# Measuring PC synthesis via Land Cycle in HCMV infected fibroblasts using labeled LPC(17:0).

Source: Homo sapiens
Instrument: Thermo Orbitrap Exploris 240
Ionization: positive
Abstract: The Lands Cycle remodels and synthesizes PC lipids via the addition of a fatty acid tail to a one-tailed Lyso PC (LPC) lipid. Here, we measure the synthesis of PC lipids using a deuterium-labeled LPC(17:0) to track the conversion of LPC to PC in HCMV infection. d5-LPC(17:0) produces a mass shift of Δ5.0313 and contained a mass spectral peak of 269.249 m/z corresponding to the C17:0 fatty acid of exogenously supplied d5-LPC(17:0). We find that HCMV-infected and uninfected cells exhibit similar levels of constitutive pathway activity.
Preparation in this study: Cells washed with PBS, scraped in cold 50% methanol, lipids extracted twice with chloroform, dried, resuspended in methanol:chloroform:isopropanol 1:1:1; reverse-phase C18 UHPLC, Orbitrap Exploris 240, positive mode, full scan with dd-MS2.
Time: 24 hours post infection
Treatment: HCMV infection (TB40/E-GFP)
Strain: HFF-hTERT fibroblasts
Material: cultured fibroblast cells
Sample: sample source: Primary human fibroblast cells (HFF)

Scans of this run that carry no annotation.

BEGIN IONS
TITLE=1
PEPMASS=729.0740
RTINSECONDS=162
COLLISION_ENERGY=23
188.1451 51
221.8754 46
221.9389 48
316.3631 44
599.1141 83
600.1188 999
623.5129 44
640.2145 56
END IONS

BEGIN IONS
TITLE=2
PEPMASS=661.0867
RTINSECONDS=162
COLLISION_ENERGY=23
82.9449 11
193.0489 10
589.0652 5
633.0909 19
661.0856 999
END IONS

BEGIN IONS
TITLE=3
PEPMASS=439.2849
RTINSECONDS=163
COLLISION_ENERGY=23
51.9537 62
188.9573 49
206.8153 56
224.2110 58
310.1331 999
311.1290 349
412.8458 61
424.9522 212
439.2850 150
END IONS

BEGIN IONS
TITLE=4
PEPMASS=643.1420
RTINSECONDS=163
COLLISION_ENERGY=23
643.1414 999
END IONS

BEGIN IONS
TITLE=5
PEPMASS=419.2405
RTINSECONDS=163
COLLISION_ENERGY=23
419.2402 999
END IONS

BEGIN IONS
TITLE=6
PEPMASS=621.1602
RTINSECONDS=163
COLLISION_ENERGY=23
149.0232 19
193.0495 79
237.0757 17
577.1334 140
621.1591 999
END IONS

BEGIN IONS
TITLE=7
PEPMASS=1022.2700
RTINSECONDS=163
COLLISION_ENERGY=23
115.0540 15
193.0491 110
224.8940 17
237.0762 16
367.8143 16
385.0912 112
429.1177 101
442.9033 16
480.1804 16
577.1359 31
599.1143 147
600.1193 50
740.4372 14
961.2191 35
1005.2441 999
1006.2437 46
END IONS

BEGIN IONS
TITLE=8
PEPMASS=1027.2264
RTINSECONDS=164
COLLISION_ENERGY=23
190.2398 26
240.2750 24
241.2552 24
248.0255 31
261.0803 26
310.1199 26
451.1010 47
452.8381 32
599.1149 301
600.1186 139
607.9501 32
689.9320 27
692.3187 26
712.0099 26
820.9144 40
1027.2258 999
END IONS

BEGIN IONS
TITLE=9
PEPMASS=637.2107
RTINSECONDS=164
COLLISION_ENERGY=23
116.0689 124
240.9176 135
589.7715 126
620.1834 912
621.1595 999
END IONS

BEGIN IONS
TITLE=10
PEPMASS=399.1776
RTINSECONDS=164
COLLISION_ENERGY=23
89.9641 22
174.9833 19
186.1784 19
361.1263 22
399.1778 999
END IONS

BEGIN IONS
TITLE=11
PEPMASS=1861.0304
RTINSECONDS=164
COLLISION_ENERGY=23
165.0040 68
168.9344 71
173.1008 68
239.0789 69
282.7501 67
336.3860 68
338.6014 62
582.5695 79
599.1153 999
600.1198 285
724.2908 69
1288.7632 74
END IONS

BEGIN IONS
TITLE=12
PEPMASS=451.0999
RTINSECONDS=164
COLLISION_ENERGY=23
86.0968 12
92.9713 15
194.0779 12
194.9027 12
451.0996 999
END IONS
